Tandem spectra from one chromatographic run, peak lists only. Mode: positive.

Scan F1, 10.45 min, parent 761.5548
761.5546:999 463.3055:232 759.5396:201 464.3064:65 307.2630:24 758.5435:16 465.3055:11 481.3131:8 365.2678:7 409.2837:7 299.0611:6 264.2694:6 321.2437:6 366.2678:5

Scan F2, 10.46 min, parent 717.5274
717.5272:999 715.5135:270 419.2787:224 420.2805:55 319.2231:43 321.2369:37 307.2659:35 714.5053:22 309.2765:19 245.2254:15 263.2348:15 153.1264:15 671.5321:15 133.0834:13 437.2878:12 577.5226:12 153.0927:11 421.3023:11 267.2339:10 177.1123:10 715.3926:10 310.2741:10

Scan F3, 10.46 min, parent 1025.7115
1025.7139:999 307.2646:121 1023.7065:81 1023.7443:78 308.2657:51 1021.7333:29 133.0849:28 309.2676:24 1022.6530:22 1022.7484:21 263.2390:15 323.2612:14

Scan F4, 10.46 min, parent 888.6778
307.2631:999 308.2659:224 595.3811:105 263.2366:78 195.1234:39 245.2266:35 545.4056:32 885.6117:30 309.2774:27 133.0849:25 239.1484:22 264.2365:22 596.3816:21 886.6464:18 507.3214:16 717.5246:16 246.2292:15 573.3961:15 551.3561:14 123.1169:13 283.1768:13 177.1144:12 121.1006:11 205.1106:11 821.6006:11 310.2796:10 546.4145:10 279.2294:10

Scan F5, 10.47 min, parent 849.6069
849.6067:999 847.5914:119 551.3563:91 552.3602:27 307.2631:12 308.2676:11 453.3150:7 553.3654:6 507.3345:6 409.2935:6

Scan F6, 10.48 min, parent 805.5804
805.5804:999 507.3297:147 803.5660:109 508.3324:43 307.2635:11 308.2677:8 509.3347:7 409.2956:6 453.3187:5

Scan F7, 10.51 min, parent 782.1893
782.1880:999 307.2630:669 357.0688:286 356.0706:207 355.0705:197 301.0596:164 361.0271:162 308.2680:146 359.0287:135 358.0695:131 299.0614:124 360.0315:120 223.0629:120 263.2373:114 373.0973:110 287.0071:95 245.2260:89 300.0599:82 371.0993:79 225.0583:76 372.1019:75 359.0625:73 779.5508:68 285.0081:66 362.0270:65 432.0898:64 431.0888:62 430.0899:61 374.0996:60 167.0530:51 224.0648:47 286.0089:45 226.0452:35 302.0620:35 448.1196:35 303.0591:32

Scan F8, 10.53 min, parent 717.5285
717.5278:999 419.2777:308 715.5127:294 420.2817:74 321.2410:62 319.2250:60 320.2296:21 307.2631:19 421.2859:15 322.2423:15 671.5218:11 365.2664:10 437.2845:10 714.5071:8 420.2300:8 308.2652:7 701.5155:6 714.4410:6 293.2088:5 263.2314:5 277.2176:5

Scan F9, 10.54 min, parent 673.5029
673.5010:999 671.4836:336 669.9661:290 670.4719:218 321.2426:175 627.4952:124 319.2253:100 628.4976:68 670.9673:68 307.2643:57 375.2506:40 322.2386:39 625.4776:36 320.2285:29 263.2385:22 309.2785:20 629.5002:20 671.6476:18 671.3746:18 95.0837:17 283.2696:16 245.2296:14

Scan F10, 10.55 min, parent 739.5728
307.2634:999 308.2662:270 263.2377:248 245.2255:134 299.0627:130 736.5458:106 359.0286:92 167.0568:86 736.4847:76 415.0338:70 737.5297:70 737.5609:70 737.4919:68 309.2748:60 123.1168:57 737.6318:52 161.1331:46 153.1328:41 239.0943:40 246.2317:40 360.0262:40 300.0626:38 135.1172:37 209.1537:36 95.0849:34 429.0782:34 736.6392:33 225.0428:33 163.1482:32 177.1651:32 249.1127:32 355.0745:32 109.1018:31 264.2396:29 433.2961:29

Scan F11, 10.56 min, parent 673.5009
673.5014:999 671.4846:306 669.9678:198 321.2401:191 670.4696:147 627.4945:114 319.2221:89 628.5064:53 670.9701:52 375.2504:51 322.2428:44 307.2656:32 625.4849:31 263.2334:25 376.2528:24 626.4869:22 283.2661:19 245.2252:17 629.4898:15 309.2858:14 320.2285:13 308.2651:11 271.1494:11

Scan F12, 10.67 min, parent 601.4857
601.4888:999 599.4830:453 247.0119:395 197.0119:360 213.0064:284 229.0022:276 267.0907:205 598.4671:166 217.0024:163 198.9866:156 281.1060:146 231.0158:142 283.2686:117 599.4138:108 232.9996:102 307.2653:94 215.0038:84 210.9895:81 249.0067:81 268.0902:78 198.0121:76 194.9951:74 283.0791:73 435.2603:73 437.3232:72 309.2789:71 133.1009:67 214.0046:65 177.1297:64

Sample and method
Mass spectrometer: maXis
Preparation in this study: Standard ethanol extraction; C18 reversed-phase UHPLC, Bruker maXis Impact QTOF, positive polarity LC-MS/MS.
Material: standard mix
Method: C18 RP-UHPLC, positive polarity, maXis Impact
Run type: standard
Study: GFOP - Food - Plate18 fermentedLQ
